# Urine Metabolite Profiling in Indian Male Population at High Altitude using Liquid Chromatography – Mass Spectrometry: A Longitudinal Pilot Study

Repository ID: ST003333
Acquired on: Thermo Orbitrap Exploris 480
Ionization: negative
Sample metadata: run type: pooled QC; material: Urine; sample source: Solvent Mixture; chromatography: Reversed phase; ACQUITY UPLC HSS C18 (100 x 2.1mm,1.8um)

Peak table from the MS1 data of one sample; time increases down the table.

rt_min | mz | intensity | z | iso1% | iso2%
7.49 | 475.2529 | 3.5e6 | - | - | -
7.49 | 841.3825 | 2.5e6 | - | - | -
7.49 | 374.1626 | 2.1e6 | - | - | -
7.51 | 389.1801 | 1.5e7 | - | - | -
7.51 | 313.1103 | 1.3e7 | 1 | 23 | -
7.51 | 357.2631 | 1.1e7 | - | - | -
7.51 | 304.1576 | 1.1e7 | - | - | -
7.51 | 509.2371 | 9.9e6 | 1 | 29 | -
7.51 | 257.1748 | 8.5e6 | - | - | -
7.51 | 360.1835 | 8.2e6 | - | - | -
7.51 | 402.1937 | 7.4e6 | - | - | -
7.51 | 475.2166 | 7.2e6 | - | - | -
7.51 | 273.1332 | 6.8e6 | - | - | -
7.51 | 430.2063 | 6.6e6 | - | - | -
7.51 | 379.1205 | 6.5e6 | - | - | -
7.51 | 277.0199 | 6.5e6 | - | - | -
7.51 | 321.1807 | 6.4e6 | - | - | -
7.51 | 689.3365 | 6.4e6 | - | - | -
7.51 | 769.3263 | 6.2e6 | - | - | -
7.51 | 713.3000 | 5.6e6 | - | - | -
7.51 | 677.3363 | 5.5e6 | - | - | -
7.51 | 331.2113 | 5.5e6 | - | - | -
7.51 | 369.1726 | 4.6e6 | - | - | -
7.51 | 275.0043 | 3.6e6 | - | - | -
7.51 | 329.2321 | 3.4e6 | - | - | -
7.51 | 525.2321 | 3.3e6 | - | - | -
7.51 | 287.1852 | 3.1e6 | - | - | -
7.51 | 687.3567 | 2.8e6 | - | - | -
7.51 | 517.2634 | 2.6e6 | - | - | -
7.51 | 769.3619 | 2.3e6 | - | - | -
7.52 | 526.2458 | 1.3e7 | 1 | 34 | -
7.52 | 261.0427 | 1.1e7 | - | - | -
7.52 | 355.1747 | 8.3e6 | 1 | 25 | -
7.52 | 239.1279 | 8.2e6 | - | - | -
7.52 | 365.1412 | 7.5e6 | - | - | -
7.52 | 325.2008 | 4.9e6 | - | - | -
7.52 | 351.1798 | 3.8e6 | - | - | -
7.52 | 263.1278 | 3.6e6 | - | - | -
7.52 | 181.0710 | 2.9e6 | - | - | -
7.52 | 547.2738 | 2.7e6 | - | - | -
7.52 | 701.3365 | 2.4e6 | - | - | -
7.52 | 428.1906 | 2.3e6 | - | - | -
7.52 | 493.2423 | 2.2e6 | - | - | -
7.54 | 215.1280 | 1.3e7 | - | - | -
7.54 | 297.9337 | 8.1e6 | - | - | -
7.54 | 343.2111 | 7.8e6 | - | - | -
7.54 | 353.1590 | 7.5e6 | - | - | -
7.54 | 927.4922 | 5.5e6 | 1 | 63 | -
7.54 | 299.9308 | 4.8e6 | - | - | -
7.54 | 301.1644 | 4.2e6 | - | - | -
7.54 | 891.4351 | 4.1e6 | - | - | -
7.54 | 565.2995 | 3.8e6 | - | - | -
7.54 | 625.3569 | 3.2e6 | - | - | -
7.54 | 551.2476 | 2.6e6 | - | - | -
7.54 | 539.2840 | 2.1e6 | - | - | -
7.56 | 861.3727 | 1.2e7 | 1 | 66 | -
7.56 | 809.4300 | 1.0e7 | 1 | 44 | -
7.56 | 419.2632 | 7.2e6 | 1 | 26 | -
7.56 | 267.1227 | 6.7e6 | - | - | -
7.56 | 797.4300 | 6.4e6 | - | - | -
7.56 | 252.1312 | 4.3e6 | - | - | -
7.56 | 744.2880 | 4.2e6 | - | - | -
7.56 | 419.2172 | 3.8e6 | - | - | -
7.56 | 289.0377 | 3.1e6 | - | - | -
7.56 | 215.0916 | 2.6e6 | - | - | -
7.56 | 277.1070 | 2.5e6 | - | - | -
7.56 | 881.4494 | 2.0e6 | - | - | -
7.56 | 807.4504 | 2.0e6 | - | - | -
7.57 | 463.2529 | 1.2e7 | 1 | 23 | -
7.57 | 883.4664 | 9.8e6 | 1 | 48 | 20
7.57 | 431.1364 | 7.9e6 | - | - | -
7.57 | 384.1834 | 7.4e6 | 1 | 22 | -
7.57 | 297.1808 | 6.5e6 | - | - | -
7.57 | 827.4041 | 5.6e6 | - | - | -
7.57 | 877.3670 | 5.6e6 | - | - | -
7.57 | 101.0463 | 4.6e6 | - | - | -
7.57 | 820.3835 | 4.2e6 | - | - | -
7.57 | 214.1440 | 4.0e6 | - | - | -
7.57 | 415.2142 | 2.7e6 | - | - | -
7.57 | 372.1469 | 2.6e6 | - | - | -
7.57 | 315.0896 | 2.2e6 | - | - | -
7.57 | 346.1679 | 2.0e6 | - | - | -
7.57 | 537.1415 | 2.0e6 | - | - | -
7.59 | 287.1488 | 1.5e7 | - | - | -
7.59 | 755.3468 | 8.1e6 | 1 | 30 | -
7.59 | 899.4609 | 7.5e6 | - | - | -
7.59 | 893.4508 | 7.2e6 | 1 | 43 | -
7.59 | 860.4222 | 6.9e6 | - | - | -
7.59 | 811.4456 | 5.8e6 | 1 | 42 | -
7.59 | 103.5012 | 5.0e6 | - | - | -
7.59 | 789.3158 | 4.4e6 | - | - | -
7.59 | 226.3903 | 4.0e6 | - | - | -
7.59 | 799.4452 | 3.7e6 | - | - | -
7.59 | 158.0816 | 2.8e6 | - | - | -
7.59 | 837.3878 | 2.8e6 | - | - | -
7.59 | 368.1520 | 2.8e6 | - | - | -
7.59 | 897.4451 | 2.5e6 | - | - | -
7.59 | 202.1157 | 2.4e6 | - | - | -
7.59 | 779.3660 | 2.0e6 | - | - | -
7.61 | 162.0224 | 9.4e6 | - | - | -
7.61 | 879.4722 | 9.2e6 | 1 | 48 | -
7.61 | 895.4663 | 7.8e6 | - | - | -
7.61 | 855.4348 | 7.4e6 | - | - | -
7.61 | 394.1677 | 7.4e6 | 1 | 29 | -
7.61 | 715.3158 | 6.0e6 | - | - | -
7.61 | 813.3153 | 5.2e6 | 1 | 57 | -
7.61 | 673.2147 | 4.5e6 | - | - | -
7.61 | 267.1590 | 4.4e6 | - | - | -
7.61 | 375.1466 | 4.4e6 | - | - | -
7.61 | 295.1175 | 4.3e6 | - | - | -
7.61 | 400.1781 | 4.0e6 | - | - | -
7.61 | 624.2285 | 3.5e6 | - | - | -
7.61 | 953.5077 | 3.3e6 | 1 | 71 | -
7.61 | 823.4449 | 3.2e6 | - | - | -
7.61 | 857.3781 | 3.0e6 | - | - | -
7.61 | 759.3412 | 2.7e6 | - | - | -
7.61 | 691.3518 | 2.4e6 | - | - | -
7.61 | 355.1570 | 2.3e6 | - | - | -
7.61 | 421.0581 | 2.3e6 | - | - | -
7.61 | 799.3725 | 2.2e6 | - | - | -
7.61 | 703.3523 | 2.1e6 | - | - | -
7.61 | 395.1153 | 2.1e6 | - | - | -
7.62 | 119.0347 | 1.2e7 | - | - | -
7.62 | 350.0688 | 7.7e6 | - | - | -
7.62 | 236.0244 | 7.0e6 | - | - | -
7.62 | 251.0373 | 6.0e6 | - | - | -
7.62 | 353.1953 | 5.3e6 | - | - | -
7.62 | 358.1679 | 4.0e6 | - | - | -
7.62 | 355.2111 | 3.6e6 | - | - | -
7.62 | 739.3151 | 3.1e6 | - | - | -
7.62 | 449.2372 | 3.0e6 | - | - | -
7.62 | 783.3779 | 2.8e6 | - | - | -
7.62 | 405.1304 | 2.7e6 | - | - | -
7.62 | 149.0966 | 2.1e6 | - | - | -
7.62 | 279.1225 | 2.0e6 | - | - | -
7.62 | 643.2767 | 1.9e6 | - | - | -
7.64 | 607.3463 | 8.6e6 | 1 | 39 | -
7.64 | 417.2475 | 5.5e6 | - | - | -
7.64 | 298.1648 | 4.8e6 | - | - | -
7.64 | 621.3254 | 4.6e6 | - | - | -
7.64 | 339.1433 | 4.5e6 | - | - | -
7.64 | 715.3522 | 3.1e6 | - | - | -
7.64 | 379.1745 | 2.5e6 | - | - | -
7.64 | 379.1389 | 2.3e6 | - | - | -
7.66 | 183.1383 | 1.2e7 | - | - | -
7.66 | 448.3049 | 9.0e6 | - | - | -
7.66 | 779.3465 | 8.0e6 | 1 | 42 | -
7.66 | 355.2474 | 5.8e6 | - | - | -
7.66 | 821.3942 | 5.3e6 | - | - | -
7.66 | 781.3630 | 5.3e6 | - | - | -
7.66 | 323.1964 | 3.5e6 | - | - | -
7.66 | 727.3519 | 1.9e6 | - | - | -
7.67 | 425.1800 | 1.6e7 | - | - | -
7.67 | 445.2060 | 1.3e7 | 1 | 26 | -
7.67 | 639.2455 | 9.1e6 | 1 | 24 | -
7.67 | 311.1964 | 8.7e6 | - | - | -
7.67 | 427.1776 | 8.2e6 | 1 | 22 | -
7.67 | 215.1279 | 7.4e6 | - | - | -
7.67 | 767.3834 | 6.0e6 | - | - | -
7.67 | 439.1955 | 5.8e6 | - | - | -
7.67 | 755.3829 | 5.3e6 | 1 | 47 | -
7.67 | 743.3831 | 2.7e6 | - | - | -
7.69 | 285.1696 | 1.2e7 | 1 | 18 | -
7.69 | 823.4093 | 1.1e7 | 1 | 45 | 16
7.69 | 391.1745 | 8.9e6 | - | - | -
7.69 | 358.1937 | 8.3e6 | - | - | -
7.69 | 257.1748 | 7.5e6 | - | - | -
7.69 | 349.2005 | 7.0e6 | - | - | -
7.69 | 319.1749 | 6.5e6 | - | - | -
7.69 | 364.1782 | 5.6e6 | - | - | -
7.69 | 272.1315 | 3.6e6 | - | - | -
7.69 | 212.0819 | 2.5e6 | - | - | -
7.69 | 209.1174 | 2.3e6 | - | - | -
7.69 | 307.1175 | 2.2e6 | - | - | -
7.71 | 229.1435 | 1.0e7 | 1 | 18 | -
7.71 | 347.1696 | 7.7e6 | - | - | -
7.71 | 903.4925 | 6.0e6 | - | - | -
7.71 | 381.1538 | 5.0e6 | - | - | -
7.71 | 759.4140 | 4.0e6 | - | - | -
7.71 | 493.2424 | 3.6e6 | - | - | -
7.71 | 313.2008 | 3.4e6 | - | - | -
7.71 | 449.1929 | 3.3e6 | - | - | -
7.71 | 299.1488 | 2.7e6 | - | - | -
7.71 | 782.3140 | 2.5e6 | - | - | -
7.71 | 194.0451 | 2.3e6 | - | - | -
7.71 | 519.3151 | 2.2e6 | - | - | -
7.71 | 353.2318 | 2.2e6 | - | - | -
7.72 | 807.4141 | 9.3e6 | - | - | -
7.72 | 365.1953 | 7.9e6 | 1 | 26 | -
7.72 | 302.1419 | 7.0e6 | - | - | -
7.72 | 367.2110 | 7.0e6 | 1 | 32 | -
7.72 | 771.4143 | 6.6e6 | - | - | -
7.72 | 467.2630 | 5.0e6 | - | - | -
7.72 | 499.2892 | 4.3e6 | - | - | -
7.72 | 457.2425 | 3.5e6 | 1 | 30 | -
7.72 | 483.2216 | 3.3e6 | - | - | -
7.72 | 785.3934 | 3.0e6 | - | - | -
7.72 | 207.1381 | 2.1e6 | - | - | -
7.72 | 411.1829 | 1.9e6 | - | - | -
7.74 | 447.2217 | 9.6e6 | 1 | 24 | -
7.74 | 332.1525 | 6.9e6 | - | - | -
7.74 | 314.1961 | 5.4e6 | - | - | -
7.74 | 376.1783 | 4.5e6 | - | - | -
7.74 | 751.3880 | 3.4e6 | - | - | -
7.74 | 429.1666 | 3.0e6 | - | - | -
7.74 | 765.3675 | 3.0e6 | - | - | -
7.74 | 739.3884 | 2.7e6 | - | - | -
7.74 | 377.2164 | 2.7e6 | - | - | -
7.74 | 321.1694 | 1.9e6 | - | - | -
7.76 | 297.1695 | 1.1e7 | 1 | 16 | -
7.76 | 462.9741 | 9.4e6 | - | - | -
7.76 | 369.1902 | 8.3e6 | 1 | 23 | 18
7.76 | 464.9710 | 8.2e6 | - | - | -
7.76 | 273.1696 | 7.2e6 | - | - | -
7.76 | 237.0323 | 6.1e6 | 2 | 27 | -
7.76 | 433.2788 | 4.5e6 | - | - | -
7.76 | 467.2266 | 3.1e6 | - | - | -
7.76 | 195.1382 | 2.8e6 | - | - | -
7.76 | 497.2371 | 2.5e6 | - | - | -
7.76 | 293.1053 | 2.3e6 | - | - | -
7.76 | 470.2281 | 2.3e6 | - | - | -
7.77 | 162.0224 | 1.0e7 | - | - | -
7.77 | 253.1435 | 9.1e6 | 1 | 19 | -
7.77 | 367.1745 | 8.9e6 | 1 | 19 | -
7.77 | 396.1832 | 6.7e6 | - | - | -
7.77 | 327.1259 | 5.7e6 | - | - | -
7.77 | 323.1852 | 3.7e6 | - | - | -
7.77 | 340.2114 | 3.0e6 | - | - | -
7.77 | 167.1071 | 2.6e6 | - | - | -
7.77 | 326.1961 | 2.6e6 | - | - | -
7.79 | 299.1852 | 7.2e6 | 1 | 17 | -
7.79 | 211.0967 | 5.9e6 | - | - | -
7.79 | 433.2424 | 5.0e6 | - | - | -
7.79 | 446.2458 | 3.8e6 | - | - | -
7.79 | 1018.5377 | 3.2e6 | - | - | -
7.79 | 327.2165 | 2.9e6 | - | - | -
7.79 | 351.2161 | 2.3e6 | - | - | -
7.79 | 451.1049 | 2.0e6 | - | - | -
7.79 | 501.2333 | 2.0e6 | - | - | -
7.79 | 421.2578 | 1.9e6 | - | - | -
7.81 | 183.1383 | 1.6e7 | - | - | -
7.81 | 263.0584 | 1.5e7 | 1 | 11 | -
7.81 | 459.2217 | 1.4e7 | 1 | 24 | -
7.81 | 371.2422 | 4.5e6 | 1 | 27 | -
7.81 | 259.1540 | 2.2e6 | - | - | -
7.83 | 407.2786 | 1.4e7 | 1 | 22 | -
7.83 | 224.0609 | 1.3e7 | - | - | -
7.83 | 457.1884 | 1.1e7 | 1 | 22 | -
7.83 | 395.1696 | 1.1e7 | - | - | -
7.83 | 469.2246 | 9.4e6 | - | - | -
7.83 | 453.2839 | 9.3e6 | - | - | -
7.83 | 443.2551 | 9.0e6 | - | - | -
7.83 | 493.2787 | 8.9e6 | 1 | 26 | -
7.83 | 415.2142 | 6.6e6 | 1 | 22 | -
7.83 | 469.2420 | 6.3e6 | 1 | 25 | -
7.83 | 471.2217 | 5.8e6 | 1 | 31 | -
7.83 | 380.1884 | 4.3e6 | - | - | -
7.83 | 353.1591 | 3.1e6 | - | - | -
7.83 | 533.3310 | 2.1e6 | - | - | -
7.84 | 193.0862 | 1.4e7 | - | - | -
7.84 | 445.2425 | 1.3e7 | - | - | -
7.84 | 359.1697 | 1.0e7 | 1 | 16 | -
7.84 | 183.1019 | 6.9e6 | - | - | -
7.84 | 309.1696 | 6.7e6 | 1 | 20 | -
7.84 | 313.1467 | 5.6e6 | 1 | 20 | -
7.84 | 369.2266 | 4.7e6 | - | - | -
7.84 | 441.2840 | 2.6e6 | - | - | -
7.86 | 311.1852 | 1.6e7 | 1 | 18 | -
7.86 | 241.1435 | 1.5e7 | 1 | 16 | -
7.86 | 238.0765 | 6.5e6 | - | - | -
7.86 | 531.2793 | 3.7e6 | 1 | 41 | -
7.86 | 501.2233 | 3.3e6 | 1 | 45 | 35
7.86 | 265.1432 | 2.9e6 | - | - | -
7.86 | 379.2110 | 2.7e6 | - | - | -
7.86 | 395.2421 | 2.7e6 | - | - | -
7.86 | 285.1332 | 2.3e6 | - | - | -
7.86 | 550.2436 | 2.2e6 | - | - | -
7.86 | 413.2526 | 2.2e6 | - | - | -
7.88 | 119.0347 | 1.4e7 | - | - | -
7.88 | 300.1805 | 5.8e6 | - | - | -
7.88 | 437.0530 | 5.4e6 | 1 | 25 | -
7.88 | 197.1539 | 4.6e6 | - | - | -
7.88 | 265.1071 | 4.4e6 | - | - | -
7.88 | 337.2008 | 3.4e6 | - | - | -
7.88 | 335.1852 | 3.3e6 | - | - | -
7.88 | 267.1591 | 3.3e6 | - | - | -
7.88 | 211.1331 | 2.1e6 | - | - | -
7.88 | 377.1047 | 2.0e6 | - | - | -
7.89 | 252.1595 | 1.7e7 | - | - | -
7.89 | 311.0947 | 1.6e7 | 1 | 15 | -
7.89 | 495.2580 | 1.4e7 | 1 | 36 | -
7.89 | 441.2112 | 1.4e7 | 1 | 28 | -
7.89 | 453.2112 | 1.1e7 | 1 | 22 | -
7.89 | 201.8012 | 7.2e6 | - | - | -
7.89 | 347.1697 | 5.9e6 | - | - | -
7.89 | 397.2578 | 3.7e6 | - | - | -
7.89 | 448.3051 | 3.6e6 | - | - | -
7.89 | 348.1261 | 3.1e6 | - | - | -
7.89 | 385.1310 | 2.7e6 | - | - | -
7.89 | 381.2267 | 2.5e6 | - | - | -
7.89 | 326.1419 | 2.5e6 | - | - | -
7.89 | 767.3836 | 2.4e6 | - | - | -
7.89 | 396.1731 | 2.4e6 | - | - | -
7.91 | 243.1592 | 1.5e7 | 1 | 11 | -
7.91 | 209.1539 | 4.6e6 | - | - | -
7.91 | 381.1903 | 3.2e6 | - | - | -
7.91 | 459.2581 | 3.1e6 | - | - | -
7.91 | 767.4195 | 2.9e6 | 1 | 52 | -
7.93 | 491.2842 | 1.5e7 | 1 | 29 | -
7.93 | 187.0969 | 1.2e7 | - | - | -
7.93 | 431.1824 | 9.5e6 | 1 | 24 | 35
7.93 | 259.1904 | 4.8e6 | - | - | -
7.93 | 743.4197 | 3.3e6 | 1 | 52 | -
7.93 | 755.4195 | 3.2e6 | 1 | 49 | -
7.93 | 463.1931 | 2.8e6 | - | - | -
7.93 | 453.1644 | 2.6e6 | - | - | -
7.93 | 361.1854 | 2.3e6 | - | - | -
7.93 | 383.2424 | 2.1e6 | - | - | -
7.94 | 271.1540 | 1.5e7 | 1 | 16 | -
7.94 | 177.0550 | 9.7e6 | - | - | -
7.94 | 323.0218 | 6.2e6 | - | - | -
7.94 | 112.9853 | 5.5e6 | - | - | -
7.94 | 809.4298 | 3.8e6 | 1 | 48 | -
7.96 | 439.2683 | 2.6e6 | - | - | -
7.96 | 293.1784 | 2.1e6 | - | - | -
7.96 | 279.1591 | 2.0e6 | - | - | -
7.98 | 151.0607 | 3.9e6 | - | - | -
7.98 | 358.1679 | 3.4e6 | - | - | -
7.98 | 611.3777 | 3.3e6 | - | - | -
7.98 | 382.1315 | 2.6e6 | - | - | -
7.98 | 341.1414 | 2.3e6 | - | - | -
7.98 | 103.0399 | 2.2e6 | - | - | -
7.99 | 473.2740 | 7.4e6 | 1 | 25 | -
7.99 | 285.2060 | 5.1e6 | - | - | -
7.99 | 385.1854 | 3.1e6 | 1 | 25 | -
7.99 | 281.1384 | 2.7e6 | - | - | -
7.99 | 393.2266 | 2.2e6 | 1 | 30 | -
8.01 | 373.2216 | 1.2e7 | 1 | 24 | 4
8.01 | 373.1853 | 7.9e6 | 1 | 20 | -
8.01 | 383.2059 | 5.0e6 | - | - | -
8.01 | 414.1495 | 3.9e6 | - | - | -
8.01 | 346.1104 | 3.0e6 | - | - | -
8.01 | 539.0139 | 1.9e6 | - | - | -
8.03 | 447.2582 | 5.4e6 | 1 | 27 | -
8.03 | 748.3530 | 3.1e6 | - | - | -
8.03 | 313.1645 | 3.0e6 | - | - | -
8.03 | 304.1578 | 1.9e6 | - | - | -
8.04 | 236.1044 | 1.7e7 | - | - | -
8.04 | 329.1513 | 1.4e7 | - | - | -
8.04 | 221.1538 | 1.2e7 | - | - | -
8.04 | 331.1483 | 5.4e6 | - | - | -
8.04 | 183.1383 | 4.7e6 | - | - | -
8.04 | 232.0583 | 3.5e6 | - | - | -
8.04 | 220.1457 | 2.7e6 | - | - | -
8.06 | 409.1853 | 7.0e6 | 1 | 20 | -
8.06 | 341.1955 | 5.0e6 | - | - | -
8.06 | 663.3547 | 4.5e6 | - | - | -
8.08 | 471.2403 | 1.5e7 | 1 | 22 | -
8.08 | 255.1592 | 9.7e6 | 1 | 16 | -
8.08 | 164.8354 | 8.4e6 | - | - | -
8.08 | 465.2475 | 4.9e6 | - | - | -
8.08 | 739.3528 | 3.1e6 | 1 | 43 | -
8.08 | 350.1959 | 2.7e6 | - | - | -
8.08 | 423.2735 | 2.4e6 | 1 | 29 | -
8.09 | 744.4236 | 2.8e6 | 1 | 48 | -
8.09 | 311.2217 | 2.7e6 | - | - | -
8.11 | 257.1748 | 1.4e7 | 1 | 13 | -
8.11 | 223.1331 | 1.3e7 | - | - | -
8.11 | 201.1124 | 7.7e6 | - | - | -
8.11 | 399.2008 | 6.8e6 | 1 | 21 | -
8.11 | 767.4015 | 5.5e6 | 1 | 35 | -
8.11 | 327.1801 | 4.9e6 | - | - | -
8.11 | 326.1960 | 2.8e6 | - | - | -
8.11 | 493.2787 | 2.5e6 | - | - | -
8.11 | 325.0812 | 2.2e6 | - | - | -
8.11 | 223.1695 | 2.0e6 | - | - | -
8.13 | 333.2059 | 9.8e6 | - | - | -
8.13 | 433.1980 | 5.2e6 | 1 | 16 | 29
8.13 | 343.2111 | 4.0e6 | - | - | -
8.13 | 591.3516 | 3.4e6 | - | - | -
8.13 | 283.1904 | 2.6e6 | - | - | -
8.13 | 254.1751 | 2.5e6 | - | - | -
8.13 | 795.4511 | 2.2e6 | - | - | -
8.14 | 313.1103 | 1.5e7 | 1 | 15 | -
8.14 | 385.2216 | 7.3e6 | 1 | 27 | -
8.14 | 273.1697 | 6.4e6 | 1 | 22 | -
8.14 | 247.1329 | 3.0e6 | - | - | -
8.14 | 281.1747 | 2.7e6 | - | - | -
8.14 | 209.1174 | 2.2e6 | - | - | -
8.14 | 417.2477 | 2.1e6 | - | - | -
8.16 | 224.5627 | 3.2e6 | - | - | -
8.16 | 503.2843 | 2.2e6 | - | - | -
8.18 | 269.1748 | 3.1e6 | 1 | 15 | -
8.18 | 293.1785 | 2.9e6 | - | - | -
8.18 | 408.1833 | 2.0e6 | - | - | -
8.20 | 380.1885 | 1.7e7 | 1 | 25 | -
8.20 | 361.2217 | 1.6e7 | 1 | 20 | -
8.20 | 162.0224 | 1.4e7 | - | - | -
8.20 | 119.0347 | 1.4e7 | - | - | -
8.20 | 210.0763 | 5.8e6 | - | - | -
